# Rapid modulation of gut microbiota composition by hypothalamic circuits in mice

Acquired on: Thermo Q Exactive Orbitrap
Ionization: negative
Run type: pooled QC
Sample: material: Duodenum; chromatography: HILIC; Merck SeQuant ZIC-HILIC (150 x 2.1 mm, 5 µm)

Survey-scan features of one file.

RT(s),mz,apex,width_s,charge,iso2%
371,311.1685,3.5e4,23,-,-
371,666.1625,3.5e4,20,-,-
371,136.0357,3.4e4,36,-,-
371,325.1842,3.1e4,33,-,-
371,163.0622,2.7e4,16,-,-
374,417.1194,5.9e5,13,-,-
374,762.3887,5.5e5,13,1,-
374,199.0384,5.1e5,13,-,-
374,555.2739,4.3e5,13,1,-
374,226.0574,2.7e5,13,-,-
374,201.0355,2.3e5,13,-,-
374,337.0388,1.2e5,16,-,-
377,759.2922,2.0e5,10,-,-
377,91.9906,1.6e5,13,-,-
377,514.2221,1.2e5,23,-,-
377,525.2689,7.7e4,16,-,-
377,115.0413,3.1e4,26,-,-
380,507.2732,1.8e5,17,-,-
380,742.5402,1.4e5,26,-,-
380,509.2880,9.3e4,17,-,-
384,514.3245,6.7e5,26,-,-
384,514.3362,2.6e5,26,-,-
384,539.1225,1.3e5,13,-,-
384,361.1186,7.4e4,20,-,-
384,183.0008,6.9e4,27,-,-
384,690.3176,6.3e4,23,-,-
384,433.2360,4.8e4,17,-,-
384,112.0529,4.1e4,92,-,-
387,68.9954,5.9e5,17,-,-
387,528.2987,5.3e5,13,-,-
387,128.5744,4.8e5,26,-,-
387,774.5474,3.9e5,17,1,-
387,704.2980,3.5e5,13,-,-
387,90.9812,1.9e5,52,-,-
387,748.5304,1.8e5,17,1,-
387,216.0994,1.6e5,13,-,-
387,513.9711,8.9e4,23,-,-
387,92.0106,4.4e4,14,-,-
387,777.5625,3.5e4,17,-,-
390,483.2728,6.6e5,14,1,-
